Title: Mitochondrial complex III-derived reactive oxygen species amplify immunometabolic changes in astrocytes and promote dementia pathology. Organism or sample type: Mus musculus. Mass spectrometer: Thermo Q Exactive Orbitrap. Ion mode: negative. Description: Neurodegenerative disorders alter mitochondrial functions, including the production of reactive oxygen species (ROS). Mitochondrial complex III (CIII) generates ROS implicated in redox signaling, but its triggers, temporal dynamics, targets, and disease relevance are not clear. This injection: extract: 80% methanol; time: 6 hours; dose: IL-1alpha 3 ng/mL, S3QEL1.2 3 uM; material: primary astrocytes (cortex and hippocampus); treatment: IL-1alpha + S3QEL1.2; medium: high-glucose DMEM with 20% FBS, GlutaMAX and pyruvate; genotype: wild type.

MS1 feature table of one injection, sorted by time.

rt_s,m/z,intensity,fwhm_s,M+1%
678,175.025,3.8e4,12,-
678,219.051,3.1e4,18,-
678,240.080,3.1e4,18,-
680,403.059,3.5e5,18,-
680,611.198,1.9e5,11,30
680,657.124,7.7e4,14,-
680,249.036,6.6e4,18,-
680,260.088,5.4e4,8,-
680,97.029,5.3e4,77,-
680,232.082,4.5e4,15,-
680,106.041,4.3e4,48,-
680,258.062,4.0e4,8,-
680,410.049,4.0e4,7,-
680,179.046,3.9e4,20,-
680,818.590,3.9e4,10,-
680,254.068,3.8e4,10,-
680,942.223,3.6e4,5,-
680,91.029,3.4e4,11,-
680,733.117,3.3e4,7,-
680,228.099,3.0e4,13,-
681,123.020,1.4e5,94,-
681,100.004,1.2e5,88,-
681,241.012,1.1e5,14,-
681,377.001,7.4e4,8,-
681,230.013,4.9e4,11,-
681,256.919,4.0e4,10,-
681,366.042,2.9e4,14,-
682,404.052,2.8e5,15,26
682,327.076,1.5e5,13,-
682,554.176,1.4e5,11,-
682,633.181,9.7e4,11,41
682,475.097,8.0e4,14,-
682,430.159,7.2e4,9,-
682,248.090,5.8e4,14,-
682,167.035,5.6e4,25,-
682,277.050,4.5e4,15,-
682,737.242,3.9e4,6,-
682,395.085,3.5e4,6,-
683,211.001,3.4e5,14,-
683,136.040,7.7e4,82,-
683,138.031,6.2e4,6,-
683,271.022,6.2e4,15,-
683,295.093,6.0e4,15,-
683,402.091,5.1e4,10,-
683,225.986,4.3e4,13,-
683,263.088,4.1e4,7,-
683,446.009,4.0e4,8,-
683,495.194,3.3e4,5,-
683,83.014,3.1e4,14,-
684,576.159,1.0e5,11,-
684,112.004,9.5e4,109,-
684,128.030,8.5e4,6,-
684,305.099,7.5e4,12,-
684,383.051,6.3e4,12,-
684,192.991,6.1e4,7,-
684,141.067,5.0e4,11,-
684,139.999,4.9e4,11,-
684,173.056,4.7e4,18,-
684,344.076,4.3e4,9,-
684,413.080,3.9e4,9,-
684,141.056,3.6e4,28,-
686,329.111,3.1e5,14,14
686,74.025,2.4e5,40,-
686,228.049,1.8e5,17,-
686,83.025,1.5e5,91,-
686,206.001,1.4e5,18,-
686,326.097,1.3e5,14,-
686,202.072,1.3e5,17,-
686,185.056,1.0e5,12,-
686,345.070,8.0e4,17,-
686,343.090,7.6e4,11,-
686,94.972,7.4e4,36,-
686,498.147,7.0e4,5,-
686,335.074,5.1e4,14,-
686,591.182,4.0e4,9,-
687,245.971,3.8e5,13,-
687,280.103,2.9e5,12,-
687,183.970,2.7e5,13,-
687,293.099,2.1e5,12,-
687,475.112,2.1e5,13,17
687,488.162,2.1e5,12,-
687,269.075,1.9e5,13,-
687,497.094,1.6e5,14,-
687,416.128,1.3e5,9,-
687,123.056,8.5e4,95,-
687,136.991,8.4e4,76,-
687,130.039,7.9e4,18,-
687,128.039,7.5e4,17,-
687,438.110,6.9e4,9,-
687,95.014,5.7e4,20,-
687,164.035,5.3e4,82,-
687,283.105,4.9e4,7,-
687,216.099,4.2e4,11,-
687,180.030,4.1e4,12,-
687,448.016,3.9e4,20,-
688,168.027,3.4e5,15,-
688,382.550,2.0e5,15,-
688,320.011,2.0e5,15,-
688,152.002,1.6e5,7,-
688,431.091,1.5e5,13,-
688,426.035,1.4e5,24,-
688,201.981,1.2e5,14,-
688,250.019,1.1e5,15,-
688,427.156,1.0e5,12,-
688,158.910,7.8e4,18,-
688,243.044,7.0e4,22,-
688,766.106,6.8e4,14,-
688,151.051,6.3e4,59,-
688,167.046,5.8e4,71,-
688,397.987,5.8e4,10,-
688,335.065,4.0e4,7,-
688,185.093,3.7e4,8,-
689,193.035,1.9e5,23,-
689,331.055,1.6e5,13,-
689,128.040,1.0e5,17,-
689,228.036,9.4e4,17,-
689,441.099,9.4e4,8,-
689,615.125,9.1e4,14,-
689,127.003,8.3e4,33,-
689,72.993,6.2e4,53,-
689,435.039,6.2e4,18,-
689,322.071,5.5e4,19,-
689,280.049,5.2e4,6,-
689,245.078,4.8e4,14,-
689,358.054,4.7e4,9,-
689,321.087,4.2e4,10,-
690,229.083,3.6e5,13,11
690,124.007,3.3e5,12,-
690,145.998,2.2e5,10,-
690,455.095,1.9e5,11,-
690,146.033,1.1e5,14,-
690,363.097,9.8e4,14,-
690,337.050,9.7e4,11,-
690,96.009,8.6e4,101,-
690,359.044,8.0e4,12,-
690,206.012,6.8e4,6,-
690,156.998,6.1e4,76,-
690,353.036,6.1e4,17,-
690,367.052,5.8e4,14,-
690,477.076,5.3e4,8,-
690,469.126,5.3e4,10,-
690,484.116,4.9e4,8,-
690,113.061,4.2e4,42,-
690,168.013,4.2e4,10,-
692,204.004,3.7e5,19,-
692,152.002,1.9e5,6,-
692,196.028,1.0e5,14,-
692,100.040,7.1e4,54,-
692,128.031,7.0e4,31,-
692,327.997,6.2e4,11,-
692,202.018,5.8e4,8,-
692,455.114,4.8e4,6,-
692,217.071,4.8e4,17,-
692,223.024,4.6e4,11,-
692,142.014,4.5e4,22,-
692,186.041,4.2e4,13,-
692,71.517,2.9e4,6,-
693,351.078,2.3e5,8,-
693,220.028,2.0e5,12,-
693,132.023,1.4e5,16,-
693,252.000,1.2e5,17,-
693,322.114,9.3e4,8,-
693,406.018,6.3e4,14,-
693,511.108,6.2e4,10,-
693,331.072,6.0e4,19,-
693,351.066,6.0e4,7,-
693,115.076,5.4e4,56,-
693,489.126,5.1e4,6,-
693,287.986,5.0e4,20,-
693,121.041,4.9e4,28,-
693,135.020,4.9e4,46,-
693,180.066,4.8e4,47,-
694,258.038,3.3e5,11,-
694,257.078,1.7e5,12,-
694,160.055,1.7e5,10,-
694,160.068,1.6e5,10,-
694,329.084,1.1e5,11,-
694,143.108,8.5e4,84,-
694,344.018,6.7e4,12,-
694,343.127,6.1e4,11,-
694,167.021,6.0e4,13,-
694,204.033,5.5e4,15,-
694,87.045,5.4e4,26,-
694,469.110,5.3e4,6,-
694,139.051,5.3e4,54,-
694,450.172,5.0e4,11,-
694,148.042,3.5e4,15,-
695,272.054,4.0e5,10,-
695,343.112,1.2e5,8,-
695,161.058,1.2e5,7,-
695,365.094,9.1e4,7,-
695,156.001,9.0e4,61,-
695,95.025,8.4e4,97,-
695,189.077,7.9e4,11,-
695,197.986,4.1e4,6,-
695,334.026,3.6e4,5,-
695,134.025,3.1e4,7,-
696,182.043,2.8e5,11,-
696,144.066,2.4e5,37,-
696,280.020,1.9e5,10,-
696,294.083,1.8e5,10,-
696,259.057,1.3e5,12,-
696,286.104,8.8e4,13,-
696,302.099,8.1e4,11,-
696,259.986,7.7e4,11,-
696,441.079,7.7e4,10,-
696,160.070,6.3e4,7,-
696,135.031,4.9e4,17,-
696,220.017,4.6e4,7,-
696,449.055,4.1e4,12,-
696,269.089,4.1e4,10,-
696,133.040,4.0e4,21,-
696,420.034,3.8e4,8,-
696,547.120,3.5e4,10,-
696,491.092,3.5e4,6,-
696,149.994,3.2e4,13,-
698,267.072,1.7e5,15,-
698,323.047,9.6e4,14,-
698,89.044,6.7e4,24,-
698,294.036,6.1e4,11,-
698,302.002,5.3e4,8,-
698,165.055,5.2e4,76,-
698,236.004,4.3e4,7,-
698,474.146,4.1e4,7,-
698,402.125,3.4e4,7,-
698,172.061,2.9e4,14,-
699,132.020,7.6e4,13,-
699,171.102,5.9e4,78,-
699,391.020,4.8e4,50,-
699,117.075,4.4e4,49,-
699,577.232,4.0e4,13,-
699,470.100,2.9e4,5,-
700,866.352,7.5e4,18,95
700,315.095,7.1e4,13,-
700,271.105,5.7e4,13,-
700,418.069,5.6e4,15,-
700,215.067,5.2e4,28,-
700,399.978,2.9e4,5,-
701,266.004,4.0e5,23,-
701,251.989,3.2e5,15,-
701,266.940,2.8e5,16,-
701,189.989,2.5e5,16,-
701,305.995,1.5e5,17,-
701,230.007,1.4e5,13,-
701,440.051,9.2e4,10,-
701,421.024,8.8e4,10,-
701,143.976,8.8e4,13,-
701,239.017,8.5e4,18,-
701,303.023,8.0e4,9,-
701,208.962,7.1e4,13,-
701,461.096,6.5e4,11,-
701,483.077,4.8e4,12,-
701,148.044,4.3e4,16,-
701,100.933,4.0e4,11,-
701,326.906,3.9e4,7,-
701,130.015,3.4e4,13,-
701,462.032,3.4e4,10,-
701,227.202,3.3e4,10,-
701,125.965,2.8e4,7,-
702,154.012,1.8e5,13,-
702,231.955,1.3e5,16,-
702,309.031,9.9e4,10,-
702,86.025,8.2e4,89,-
702,222.978,8.0e4,9,-
702,265.067,6.6e4,7,-
702,296.086,3.6e4,9,-
702,331.013,3.6e4,10,-
702,165.030,3.4e4,15,-
702,163.015,3.1e4,9,-
704,132.034,3.6e5,21,-
704,78.959,2.9e5,18,-
704,133.027,2.9e5,18,-
704,217.083,2.0e5,13,-
704,210.910,1.4e5,13,-
704,110.025,1.1e5,100,-
704,214.021,8.4e4,16,-
704,442.069,7.6e4,9,-
704,191.986,7.6e4,16,-
704,383.972,6.3e4,12,-
704,173.045,5.6e4,52,-
704,242.985,5.5e4,81,-
704,115.921,5.2e4,12,-
704,114.936,4.2e4,38,-
704,380.077,4.2e4,11,-
704,344.917,3.6e4,8,-
704,345.008,3.3e4,9,-
704,101.036,3.2e4,10,-
704,455.068,2.8e4,6,-
705,132.037,2.3e5,18,-
705,115.015,9.4e4,55,-
705,132.071,8.9e4,18,-
705,272.883,8.5e4,25,-
705,282.944,6.1e4,7,-
705,217.008,5.5e4,13,-
706,428.057,1.6e5,9,-
706,214.033,1.4e5,15,-
706,131.991,9.0e4,18,-
706,407.010,5.7e4,12,-
706,168.944,4.8e4,11,-
706,137.003,4.4e4,40,-
706,602.103,3.9e4,9,-
706,112.052,3.7e4,13,-
707,248.077,1.7e5,12,-
707,157.050,1.6e5,16,-
707,580.121,1.6e5,12,23
707,99.045,1.5e5,28,-
707,179.014,1.5e5,69,-
707,213.017,8.1e4,17,-
707,236.015,7.5e4,13,-
707,211.971,6.9e4,13,-
707,123.028,5.7e4,47,-
707,469.132,5.5e4,11,-
707,132.015,4.7e4,13,-
707,291.027,4.5e4,11,-
707,378.026,4.3e4,11,-
707,157.025,4.2e4,15,-
707,171.139,3.9e4,47,-
707,273.971,3.7e4,9,-
707,548.149,3.5e4,6,-
707,192.033,3.1e4,10,-
708,165.019,3.3e5,18,-
708,145.051,2.6e5,88,-
708,243.062,2.3e5,11,-
708,317.060,2.0e5,10,-
708,330.997,9.7e4,11,-
708,355.041,9.3e4,10,-
708,449.092,8.8e4,10,-
708,547.083,7.2e4,9,-
708,458.068,5.6e4,7,-
708,390.071,5.3e4,15,-
708,193.017,4.8e4,11,-
708,371.014,4.6e4,9,-
708,150.056,4.4e4,34,-
710,185.057,2.1e5,13,-
710,202.026,1.1e5,75,-
710,342.995,1.0e5,17,-
710,392.997,8.5e4,10,-
710,444.072,7.9e4,7,-
710,246.062,7.3e4,17,-
710,372.963,6.2e4,9,-
710,225.049,6.0e4,10,-
710,251.052,5.9e4,13,-
710,192.988,5.6e4,15,-
710,347.070,5.3e4,5,-
710,569.064,4.9e4,6,-
710,447.003,4.2e4,7,-
710,115.051,3.8e4,21,-
710,248.043,3.5e4,13,-
711,343.991,3.0e5,17,-
711,195.906,1.2e5,40,-
711,117.056,8.6e4,84,-
711,281.999,6.3e4,11,-
711,302.037,5.5e4,10,-
711,260.017,5.1e4,11,-
711,436.085,4.6e4,10,-
711,168.836,3.5e4,10,-
712,132.041,2.9e5,15,-
712,265.018,2.9e5,13,-
712,208.934,2.5e5,16,-
712,184.022,1.4e5,9,-
712,333.074,1.1e5,7,-
712,295.031,1.0e5,10,-
712,219.999,8.6e4,12,-
712,89.036,8.0e4,13,-
712,436.038,6.7e4,9,-
712,170.833,6.4e4,12,-
712,195.041,5.3e4,15,-
712,233.154,4.4e4,41,-
712,95.014,4.0e4,26,-
712,172.061,3.2e4,12,-
713,121.029,3.6e5,406,-
713,382.100,3.0e5,11,22
713,116.972,1.7e5,18,-
713,204.051,1.6e5,12,-
713,215.041,1.2e5,13,-
713,210.932,9.5e4,16,-
713,325.041,8.9e4,10,-
713,199.170,5.2e4,51,-
713,102.028,5.0e4,47,-
713,467.033,4.9e4,6,-
713,323.078,4.4e4,11,-
713,224.068,4.2e4,13,-
713,297.106,4.0e4,9,-
713,168.030,3.9e4,15,-
713,150.020,3.7e4,24,-
715,221.024,2.0e5,78,-
715,176.056,1.9e5,13,-
715,175.061,1.9e5,13,-
715,242.052,1.8e5,16,-
715,88.988,1.3e5,34,-
715,283.264,1.0e5,88,-
715,304.018,6.7e4,9,-
715,465.111,6.4e4,10,-
715,555.153,5.6e4,7,-
715,80.917,5.5e4,17,-
715,145.014,5.3e4,38,-
715,356.036,5.1e4,6,-
715,344.992,4.9e4,12,-
715,279.982,4.8e4,13,-
715,428.066,4.7e4,10,-
